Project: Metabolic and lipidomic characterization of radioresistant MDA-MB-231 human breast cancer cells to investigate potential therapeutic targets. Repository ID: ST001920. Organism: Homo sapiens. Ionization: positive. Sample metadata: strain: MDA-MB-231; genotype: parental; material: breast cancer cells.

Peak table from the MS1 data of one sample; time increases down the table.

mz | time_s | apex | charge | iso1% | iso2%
564.1 | 62 | 1.8e4 | - | - | -
622.8 | 62 | 2.2e4 | - | - | -
531.8 | 62 | 2.0e4 | - | - | -
822.4 | 62 | 1.9e4 | - | - | -
642.9 | 62 | 1.7e4 | - | - | -
612.2 | 62 | 1.6e4 | - | - | -
640.2 | 62 | 1.6e4 | - | - | -
746.2 | 62 | 2.7e4 | - | - | -
832.2 | 62 | 2.4e4 | - | - | -
777.3 | 62 | 1.8e4 | - | - | -
508.6 | 62 | 2.8e4 | - | - | -
533.0 | 62 | 1.6e4 | - | - | -
1169.2 | 62 | 2.1e4 | - | - | -
607.2 | 62 | 2.0e4 | - | - | -
808.2 | 62 | 2.0e4 | - | - | -
640.9 | 62 | 1.7e4 | - | - | -
776.5 | 62 | 2.4e4 | - | - | -
613.0 | 62 | 2.3e4 | - | - | -
744.4 | 62 | 2.2e4 | - | - | -
626.3 | 62 | 2.0e4 | - | - | -
798.5 | 62 | 1.9e4 | - | - | -
704.5 | 62 | 1.7e4 | - | - | -
800.0 | 63 | 3.1e4 | - | - | -
734.8 | 63 | 2.8e4 | - | - | -
823.0 | 63 | 2.2e4 | - | - | -
747.6 | 63 | 2.2e4 | - | - | -
608.2 | 63 | 2.1e4 | - | - | -
577.0 | 63 | 2.1e4 | - | - | -
748.4 | 63 | 1.9e4 | - | - | -
748.8 | 63 | 1.7e4 | - | - | -
795.2 | 63 | 1.6e4 | - | - | -
1155.7 | 63 | 1.6e4 | - | - | -
640.5 | 63 | 1.6e4 | - | - | -
718.5 | 63 | 2.9e4 | - | - | -
624.9 | 63 | 2.5e4 | - | - | -
576.8 | 63 | 2.1e4 | - | - | -
790.9 | 63 | 1.9e4 | - | - | -
813.5 | 63 | 1.9e4 | - | - | -
1037.5 | 63 | 1.8e4 | 1 | 82 | -
1035.8 | 63 | 1.7e4 | - | - | -
826.9 | 63 | 1.6e4 | - | - | -
595.2 | 63 | 2.8e4 | - | - | -
1088.5 | 63 | 2.0e4 | - | - | -
812.8 | 63 | 2.0e4 | - | - | -
721.4 | 63 | 2.4e4 | - | - | -
986.4 | 63 | 2.0e4 | - | - | -
1168.5 | 63 | 1.7e4 | - | - | -
834.3 | 63 | 1.7e4 | - | - | -
795.4 | 63 | 1.6e4 | - | - | -
1043.3 | 63 | 1.6e4 | - | - | -
578.7 | 63 | 2.9e4 | - | - | -
1009.3 | 63 | 2.7e4 | - | - | -
641.2 | 63 | 2.1e4 | - | - | -
615.1 | 63 | 2.1e4 | - | - | -
633.1 | 63 | 1.9e4 | - | - | -
812.4 | 63 | 1.8e4 | - | - | -
705.7 | 63 | 1.8e4 | - | - | -
763.7 | 63 | 1.7e4 | - | - | -
1037.5 | 63 | 1.7e4 | - | - | -
772.6 | 63 | 1.6e4 | - | - | -
733.5 | 63 | 3.0e4 | - | - | -
578.5 | 63 | 3.0e4 | - | - | -
796.7 | 63 | 2.3e4 | 1 | 73 | -
774.7 | 63 | 2.1e4 | - | - | -
576.1 | 63 | 2.0e4 | - | - | -
833.8 | 63 | 1.9e4 | - | - | -
480.6 | 63 | 1.7e4 | - | - | -
1097.7 | 63 | 1.6e4 | - | - | -
783.5 | 63 | 2.2e4 | - | - | -
684.1 | 63 | 2.1e4 | - | - | -
778.5 | 63 | 1.8e4 | - | - | -
1071.0 | 63 | 1.8e4 | - | - | -
830.8 | 63 | 1.6e4 | - | - | -
523.0 | 63 | 1.6e4 | - | - | -
798.3 | 63 | 1.6e4 | - | - | -
746.5 | 64 | 3.1e4 | - | - | -
703.5 | 64 | 2.3e4 | - | - | -
585.1 | 64 | 1.8e4 | - | - | -
840.8 | 64 | 1.8e4 | - | - | -
824.9 | 64 | 1.7e4 | - | - | -
624.1 | 64 | 1.6e4 | - | - | -
1014.5 | 64 | 2.6e4 | - | - | -
806.0 | 64 | 2.1e4 | - | - | -
831.8 | 64 | 1.7e4 | - | - | -
742.5 | 64 | 1.6e4 | - | - | -
827.7 | 64 | 1.6e4 | - | - | -
815.2 | 64 | 3.0e4 | 1 | 72 | -
796.3 | 64 | 2.3e4 | - | - | -
596.3 | 64 | 2.1e4 | - | - | -
809.7 | 64 | 2.0e4 | - | - | -
1086.1 | 64 | 1.9e4 | 1 | 87 | -
814.2 | 64 | 1.7e4 | - | - | -
598.8 | 64 | 1.6e4 | - | - | -
823.0 | 64 | 2.4e4 | - | - | -
896.0 | 64 | 2.2e4 | - | - | -
1032.6 | 64 | 1.8e4 | - | - | -
613.7 | 64 | 1.7e4 | - | - | -
811.4 | 64 | 1.7e4 | - | - | -
777.1 | 64 | 1.7e4 | - | - | -
564.2 | 64 | 1.6e4 | - | - | -
